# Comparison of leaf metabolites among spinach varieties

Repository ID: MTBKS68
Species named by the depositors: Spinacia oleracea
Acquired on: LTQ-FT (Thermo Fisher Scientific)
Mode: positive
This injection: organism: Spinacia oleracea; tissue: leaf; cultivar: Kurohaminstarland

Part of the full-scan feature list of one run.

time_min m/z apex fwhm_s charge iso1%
0.26 235.182 2.4e4 10 - -
0.29 188.019 1.5e4 27 - -
0.32 548.269 1.0e4 22 - -
0.38 308.000 3.0e4 9 - -
0.44 189.018 1.2e4 28 - -
0.44 540.600 5.2e3 10 - -
0.44 1081.223 5.1e3 15 - -
0.44 611.270 4.8e3 31 - -
0.49 308.001 3.7e4 16 - -
0.49 376.023 7.1e3 22 - -
0.52 235.182 2.1e4 8 - -
0.58 378.020 5.5e3 17 - -
0.58 810.469 4.1e3 28 - -
0.61 1219.562 7.7e3 47 - -
0.61 541.616 7.5e3 41 - -
0.64 415.449 1.1e4 17 - -
0.64 540.620 8.0e3 37 3 73
0.64 376.050 5.5e3 55 - -
0.64 570.312 3.2e3 14 - -
0.67 1123.613 3.1e3 22 - -
0.74 378.030 3.3e4 92 1 17
0.74 570.326 3.2e4 24 - -
0.74 188.019 2.0e4 10 - -
0.74 609.243 8.7e3 131 - -
0.74 378.020 8.1e3 14 - -
0.74 376.023 8.0e3 17 - -
0.74 469.354 7.7e3 21 - -
0.74 844.459 5.7e3 31 - -
0.74 405.218 4.2e3 24 - -
0.74 810.817 3.4e3 14 - -
0.78 308.001 4.1e4 38 - -
0.78 309.998 3.2e4 34 - -
0.78 541.283 2.6e4 20 - -
0.78 610.268 1.5e4 24 - -
0.78 189.018 1.5e4 21 - -
0.78 304.637 1.0e4 72 - -
0.78 579.271 8.2e3 39 - -
0.78 117.591 6.1e3 29 - -
0.78 269.811 5.5e3 24 - -
0.78 203.096 5.1e3 24 - -
0.78 611.300 4.1e3 21 - -
0.78 405.465 3.1e3 21 - -
0.81 235.183 2.2e4 7 - -
0.81 548.269 6.7e3 39 - -
0.81 382.039 3.5e3 33 - -
0.86 405.456 3.0e3 27 - -
1.00 812.420 2.0e4 97 - -
1.00 1139.654 6.5e3 31 - -
1.00 359.741 5.8e3 12 - -
1.00 377.036 5.0e3 45 - -
1.00 1102.643 3.8e3 14 - -
1.03 554.265 7.0e3 18 - -
1.03 304.633 3.3e3 18 - -
1.06 394.332 7.1e3 41 - -
1.06 377.048 4.8e3 45 - -
1.06 811.940 4.8e3 22 - -
1.09 189.018 1.4e4 15 - -
1.12 641.271 6.0e3 55 - -
1.17 415.449 1.2e4 34 - -
1.20 117.590 7.4e3 23 - -
1.20 812.920 4.5e3 35 - -
1.23 188.019 1.8e4 49 - -
1.23 610.268 1.6e4 24 - -
1.23 189.018 1.4e4 19 - -
1.23 547.935 1.0e4 65 - -
1.23 309.004 5.6e3 71 - -
1.23 811.350 4.7e3 161 - -
1.23 405.467 3.7e3 32 - -
1.29 570.335 4.5e3 26 - -
1.32 235.182 2.6e4 8 - -
1.32 540.599 6.6e3 61 3 84
1.32 359.752 6.4e3 26 - -
1.35 117.590 6.1e3 50 - -
1.40 381.027 2.6e3 12 - -
1.43 308.000 3.8e4 8 - -
1.43 610.268 1.4e4 21 - -
1.43 304.636 9.3e3 14 - -
1.43 579.270 6.3e3 22 - -
1.46 311.001 6.9e3 30 - -
1.46 376.023 6.1e3 50 - -
1.49 541.615 8.9e3 60 - -
1.49 554.265 6.0e3 22 - -
1.49 379.031 5.4e3 21 - -
1.52 553.604 4.0e3 26 - -
1.52 117.591 2.7e3 14 - -
1.55 405.210 1.5e4 355 - -
1.55 548.269 1.1e4 19 - -
1.55 1140.654 6.9e3 10 - -
1.55 570.813 4.3e3 17 - -
1.55 379.032 3.8e3 12 - -
1.58 405.460 9.9e3 43 - -
1.58 539.631 8.2e3 28 - -
1.58 394.338 7.7e3 43 - -
1.58 269.810 7.0e3 26 - -
1.66 189.018 1.1e4 36 - -
1.69 236.184 4.1e4 7 - -
1.72 611.269 4.7e3 77 - -
1.78 1125.685 7.1e3 23 - -
1.78 539.612 6.2e3 16 - -
1.86 1080.889 1.0e4 83 - -
1.86 985.316 5.8e3 17 - -
1.89 308.001 4.2e4 16 - -
1.89 405.460 1.0e4 33 - -
1.89 359.753 9.0e3 16 - -
1.89 539.620 7.3e3 17 - -
1.89 377.037 7.0e3 12 - -
1.89 215.849 6.4e3 21 - -
1.89 379.030 6.3e3 41 - -
1.93 188.019 1.8e4 37 - -
1.96 309.997 3.3e4 14 - -
1.96 610.268 1.4e4 16 - -
1.96 304.637 9.3e3 34 - -
1.99 1139.654 4.5e3 12 - -
1.99 810.469 4.0e3 25 - -
2.02 540.599 8.8e3 200 3 73
2.02 359.746 6.0e3 14 - -
2.02 405.217 5.4e3 24 - -
2.02 379.033 5.2e3 10 - -
2.10 382.029 2.4e4 42 - -
2.10 311.995 1.2e4 108 - -
2.10 378.020 8.0e3 18 - -
2.10 551.352 7.4e3 27 - -
2.10 469.354 6.6e3 43 - -
2.10 117.590 6.6e3 33 - -
2.10 380.042 5.4e3 28 - -
2.10 190.016 4.5e3 18 - -
2.13 304.637 9.5e3 9 2 42
2.16 570.827 3.8e4 104 - -
2.16 641.270 6.3e3 18 - -
2.19 405.448 8.0e3 34 - -
2.23 376.044 5.1e4 7 1 16
2.23 540.952 3.8e4 12 - -
2.23 309.998 3.6e4 20 1 17
2.23 611.293 3.1e4 12 - -
2.23 189.018 1.9e4 21 - -
2.23 304.643 1.9e4 19 - -
2.23 415.449 1.6e4 30 - -
2.23 376.048 1.5e4 16 - -
2.23 304.637 1.1e4 28 2 34
2.23 117.590 1.0e4 14 - -
2.23 811.453 5.5e3 49 - -
2.23 405.469 3.1e3 18 - -
2.26 405.215 5.7e3 79 - -
2.26 812.919 5.4e3 91 - -
2.29 810.399 5.0e4 27 - -
2.29 1219.563 6.6e3 27 - -
2.29 611.271 4.0e3 25 - -
2.37 189.019 1.1e4 25 - -
2.49 539.627 7.5e3 14 - -
2.49 377.035 5.0e3 39 - -
2.53 188.019 1.7e4 45 - -
2.53 539.617 6.3e3 14 - -
2.57 235.182 2.2e4 12 - -
2.57 359.751 4.4e3 12 - -
2.57 382.038 3.7e3 20 - -
2.57 570.310 2.6e3 32 - -
2.61 189.018 1.2e4 16 - -
2.61 541.616 8.6e3 30 - -
2.61 819.416 7.8e3 57 - -
2.61 215.850 6.5e3 12 - -
2.61 1253.534 5.9e3 22 - -
2.61 541.270 5.7e3 30 - -
2.61 987.316 4.5e3 14 - -
2.64 562.838 6.8e3 43 - -
2.64 641.272 4.8e3 17 - -
2.67 236.184 5.5e4 12 - -
2.67 415.448 8.6e3 12 - -
2.70 308.001 4.0e4 78 - -
2.70 309.998 3.7e4 37 - -
2.70 579.271 5.5e3 22 - -
2.73 810.936 3.4e4 94 - -
2.73 304.637 1.0e4 16 - -
2.73 117.591 1.0e4 16 - -
2.73 376.023 9.1e3 14 - -
2.73 609.312 8.4e3 28 - -
2.76 561.936 4.7e3 19 - -
2.81 381.036 2.6e4 12 - -
2.81 415.198 1.9e4 23 - -
2.81 377.046 9.7e3 14 - -
2.81 405.460 9.2e3 50 - -
2.81 309.004 5.7e3 20 - -
2.81 1125.689 5.6e3 26 - -
2.81 553.606 3.7e3 12 - -
2.84 553.247 2.5e3 17 - -
2.87 611.268 5.1e3 16 - -
2.90 812.421 1.8e4 79 - -
2.90 215.850 5.7e3 27 - -
2.94 1139.655 7.0e3 65 - -
3.00 188.019 1.6e4 23 - -
3.00 810.348 1.5e4 57 - -
3.00 415.449 1.3e4 10 - -
3.00 545.945 4.1e3 19 - -
3.00 405.217 3.6e3 39 - -
3.08 608.267 4.6e3 32 - -
3.11 570.312 3.3e3 18 - -
3.14 812.421 2.1e4 185 - -
3.14 1362.263 9.7e3 21 - -
3.14 625.276 7.1e3 25 - -
3.14 611.212 6.1e3 16 - -
3.14 394.313 5.4e3 18 - -
